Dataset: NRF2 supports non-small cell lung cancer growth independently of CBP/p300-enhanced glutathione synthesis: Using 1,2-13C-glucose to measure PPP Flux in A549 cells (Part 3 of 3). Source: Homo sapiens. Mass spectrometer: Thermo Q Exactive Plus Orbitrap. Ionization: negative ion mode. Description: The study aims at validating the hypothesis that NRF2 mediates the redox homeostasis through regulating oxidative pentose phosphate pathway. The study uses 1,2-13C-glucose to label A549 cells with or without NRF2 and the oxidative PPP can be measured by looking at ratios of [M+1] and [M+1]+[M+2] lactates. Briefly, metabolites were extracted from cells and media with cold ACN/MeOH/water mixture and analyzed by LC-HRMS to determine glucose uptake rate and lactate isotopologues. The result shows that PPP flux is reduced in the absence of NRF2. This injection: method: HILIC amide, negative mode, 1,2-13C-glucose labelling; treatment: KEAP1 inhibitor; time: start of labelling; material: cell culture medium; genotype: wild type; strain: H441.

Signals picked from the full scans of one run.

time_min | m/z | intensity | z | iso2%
0.76 | 248.940 | 7.4e4 | - | -
0.76 | 370.916 | 7.4e4 | - | -
0.77 | 248.998 | 1.0e5 | - | -
0.78 | 249.100 | 5.0e5 | - | -
0.78 | 157.993 | 7.1e4 | - | -
0.78 | 130.991 | 8.7e5 | - | -
0.78 | 256.961 | 1.3e5 | - | -
0.78 | 315.928 | 6.9e4 | - | -
0.78 | 225.186 | 8.7e4 | - | -
0.78 | 365.267 | 6.8e4 | - | -
0.79 | 60.019 | 1.7e5 | - | -
0.80 | 116.971 | 9.9e4 | - | -
0.81 | 122.023 | 2.5e5 | - | -
0.81 | 129.990 | 7.4e4 | - | -
0.82 | 134.894 | 8.5e5 | - | -
0.82 | 273.127 | 4.1e5 | 2 | -
0.82 | 60.014 | 8.4e4 | - | -
0.82 | 295.085 | 7.0e4 | - | -
0.82 | 105.959 | 4.6e5 | - | -
0.82 | 473.282 | 1.9e5 | 1 | -
0.82 | 60.001 | 1.3e5 | - | -
0.82 | 100.945 | 8.3e4 | - | -
0.82 | 307.195 | 8.2e4 | - | -
0.83 | 98.948 | 3.0e5 | - | -
0.83 | 321.210 | 2.9e5 | 1 | -
0.83 | 294.982 | 9.7e4 | - | -
0.83 | 485.282 | 8.6e5 | 1 | 6
0.83 | 248.846 | 3.6e5 | - | -
0.83 | 169.876 | 2.2e5 | - | -
0.83 | 421.226 | 1.4e5 | - | -
0.83 | 572.432 | 7.9e4 | - | -
0.84 | 309.174 | 2.7e5 | - | -
0.84 | 279.164 | 1.8e5 | - | -
0.84 | 350.125 | 1.4e5 | - | -
0.84 | 337.205 | 1.2e5 | - | -
0.85 | 439.113 | 1.6e5 | - | -
0.85 | 339.200 | 9.5e5 | 1 | 5
0.85 | 169.833 | 2.3e5 | - | -
0.85 | 353.200 | 1.3e5 | - | -
0.85 | 397.226 | 6.9e4 | - | -
0.85 | 167.836 | 2.2e5 | - | -
0.85 | 337.029 | 7.4e4 | - | -
0.86 | 132.899 | 1.1e5 | - | -
0.86 | 62.003 | 9.0e4 | - | -
0.86 | 504.044 | 8.5e4 | - | -
0.86 | 276.033 | 6.7e4 | - | -
0.86 | 187.006 | 5.5e5 | - | -
0.86 | 249.099 | 4.5e5 | - | -
0.86 | 135.894 | 2.2e5 | - | -
0.86 | 188.985 | 8.1e4 | - | -
0.86 | 194.988 | 7.9e4 | - | -
0.86 | 137.985 | 7.8e4 | - | -
0.86 | 170.832 | 7.2e4 | - | -
0.87 | 303.013 | 1.7e5 | - | -
0.87 | 171.831 | 1.0e5 | - | -
0.87 | 226.994 | 7.1e4 | - | -
0.87 | 172.990 | 1.7e5 | - | -
0.87 | 319.231 | 1.7e5 | - | -
0.87 | 291.007 | 9.0e4 | - | -
0.87 | 137.891 | 8.8e4 | - | -
0.87 | 653.301 | 7.0e4 | - | -
0.88 | 169.992 | 2.3e5 | - | -
0.88 | 601.533 | 1.3e5 | 1 | -
0.88 | 96.959 | 1.2e5 | - | -
0.88 | 279.127 | 1.1e5 | - | -
0.88 | 305.023 | 1.0e5 | - | -
0.88 | 341.160 | 9.2e4 | - | -
0.88 | 383.051 | 8.0e4 | - | -
0.88 | 158.974 | 4.2e5 | - | -
0.88 | 115.919 | 1.4e5 | - | -
0.88 | 273.017 | 8.5e4 | - | -
0.88 | 128.045 | 8.0e4 | - | -
0.89 | 100.932 | 4.8e5 | - | -
0.89 | 321.174 | 2.5e5 | 1 | -
0.89 | 305.215 | 1.6e5 | - | -
0.89 | 183.004 | 9.9e4 | - | -
0.89 | 146.986 | 7.3e4 | - | -
0.89 | 181.053 | 6.6e4 | - | -
0.89 | 291.200 | 1.0e5 | - | -
0.89 | 162.981 | 9.6e4 | - | -
0.89 | 248.944 | 9.3e4 | - | -
0.89 | 101.932 | 6.9e4 | - | -
0.89 | 248.846 | 4.8e5 | - | -
0.89 | 250.144 | 2.8e5 | 1 | -
0.89 | 281.143 | 1.2e5 | - | -
0.89 | 562.874 | 8.2e4 | - | -
0.89 | 259.001 | 7.2e4 | - | -
0.90 | 60.018 | 3.0e5 | - | -
0.90 | 606.851 | 1.1e5 | - | -
0.90 | 377.282 | 1.1e5 | - | -
0.90 | 480.377 | 8.4e4 | - | -
0.90 | 277.184 | 7.6e4 | - | -
0.90 | 91.021 | 1.1e6 | - | -
0.90 | 529.462 | 8.5e5 | 1 | 9
0.90 | 519.405 | 3.8e5 | 1 | -
0.90 | 257.939 | 2.9e5 | - | -
0.90 | 605.479 | 1.4e5 | - | -
0.90 | 516.406 | 1.2e5 | - | -
0.90 | 580.339 | 8.5e4 | - | -
0.91 | 146.907 | 3.4e5 | - | -
0.91 | 698.286 | 1.6e5 | 1 | -
0.91 | 678.297 | 1.3e5 | - | -
0.91 | 346.177 | 8.1e4 | - | -
0.91 | 112.984 | 1.1e6 | - | -
0.91 | 564.344 | 6.5e5 | 1 | 12
0.91 | 376.286 | 3.2e5 | - | -
0.91 | 681.296 | 3.1e5 | 1 | -
0.91 | 471.943 | 2.7e5 | - | -
0.91 | 479.374 | 2.2e5 | - | -
0.91 | 533.421 | 2.2e5 | 1 | -
0.91 | 280.945 | 2.0e5 | - | -
0.91 | 349.251 | 1.7e5 | - | -
0.91 | 431.139 | 1.4e5 | - | -
0.91 | 489.395 | 1.1e5 | - | -
0.91 | 100.003 | 1.1e5 | - | -
0.91 | 77.258 | 1.0e5 | - | -
0.91 | 224.855 | 9.5e4 | - | -
0.91 | 413.853 | 9.5e4 | - | -
0.91 | 471.384 | 8.6e4 | - | -
0.91 | 508.281 | 8.5e4 | - | -
0.91 | 120.019 | 8.5e4 | - | -
0.91 | 517.409 | 8.5e4 | - | -
0.91 | 199.849 | 7.7e4 | - | -
0.91 | 699.131 | 7.4e4 | - | -
0.91 | 131.070 | 6.9e4 | - | -
0.92 | 192.883 | 3.8e5 | - | -
0.92 | 253.075 | 1.7e5 | - | -
0.92 | 148.905 | 1.6e5 | - | -
0.92 | 447.134 | 1.2e5 | - | -
0.92 | 259.936 | 1.2e5 | - | -
0.92 | 241.010 | 8.9e4 | - | -
0.92 | 241.181 | 8.5e4 | - | -
0.92 | 238.941 | 7.1e4 | - | -
0.92 | 729.179 | 6.9e4 | - | -
0.92 | 359.296 | 4.2e5 | 1 | -
0.92 | 190.883 | 3.9e5 | - | -
0.92 | 154.993 | 2.7e5 | - | -
0.92 | 595.542 | 2.0e5 | - | -
0.92 | 200.998 | 1.4e5 | - | -
0.92 | 423.312 | 1.3e5 | - | -
0.92 | 655.422 | 1.2e5 | - | -
0.92 | 623.573 | 1.0e5 | - | -
0.92 | 417.337 | 9.8e4 | - | -
0.92 | 595.101 | 8.8e4 | - | -
0.92 | 268.094 | 7.4e4 | - | -
0.92 | 479.354 | 7.4e4 | - | -
0.92 | 461.116 | 6.8e4 | - | -
0.92 | 527.235 | 3.7e5 | 1 | -
0.92 | 60.019 | 2.1e5 | - | -
0.92 | 367.358 | 1.9e5 | - | -
0.92 | 213.963 | 1.8e5 | - | -
0.92 | 513.219 | 1.5e5 | - | -
0.92 | 209.004 | 1.2e5 | - | -
0.92 | 353.342 | 1.1e5 | - | -
0.92 | 255.026 | 8.2e4 | - | -
0.92 | 249.152 | 7.7e4 | - | -
0.92 | 581.140 | 7.6e4 | - | -
0.92 | 266.078 | 7.6e4 | - | -
0.92 | 384.822 | 7.2e4 | - | -
0.93 | 339.327 | 7.5e5 | 1 | -
0.93 | 235.064 | 2.6e5 | - | -
0.93 | 388.816 | 1.8e5 | - | -
0.93 | 144.991 | 1.5e5 | - | -
0.93 | 386.819 | 1.5e5 | - | -
0.93 | 325.311 | 1.3e5 | - | -
0.93 | 511.276 | 1.2e5 | - | -
0.93 | 363.184 | 1.2e5 | - | -
0.93 | 171.873 | 1.2e5 | - | -
0.93 | 494.957 | 9.2e4 | - | -
0.93 | 155.873 | 8.2e4 | - | -
0.93 | 346.260 | 6.9e4 | - | -
0.93 | 166.039 | 8.9e5 | 1 | -
0.93 | 389.159 | 2.4e5 | - | -
0.93 | 354.855 | 1.5e5 | - | -
0.93 | 445.085 | 1.5e5 | - | -
0.93 | 390.813 | 1.3e5 | - | -
0.93 | 387.097 | 1.0e5 | - | -
0.93 | 350.861 | 9.8e4 | - | -
0.93 | 92.994 | 9.0e4 | - | -
0.93 | 144.922 | 7.0e4 | - | -
0.93 | 122.024 | 6.8e4 | - | -
0.94 | 311.296 | 1.0e6 | 1 | -
0.94 | 343.170 | 4.0e5 | 1 | -
0.94 | 195.138 | 1.6e5 | - | -
0.94 | 352.858 | 1.4e5 | - | -
0.94 | 337.311 | 1.1e5 | - | -
0.94 | 356.852 | 1.0e5 | - | -
0.94 | 327.233 | 1.0e5 | - | -
0.94 | 321.220 | 1.0e5 | - | -
0.94 | 242.176 | 1.0e6 | - | -
0.94 | 149.008 | 6.7e5 | - | -
0.94 | 351.185 | 3.2e5 | 1 | -
0.94 | 366.271 | 1.9e5 | - | -
0.94 | 309.280 | 1.4e5 | - | -
0.94 | 264.160 | 1.3e5 | - | -
0.94 | 153.022 | 1.2e5 | - | -
0.94 | 226.061 | 1.2e5 | - | -
0.94 | 359.084 | 1.1e5 | - | -
0.94 | 178.842 | 1.0e5 | - | -
0.94 | 227.059 | 9.8e4 | - | -
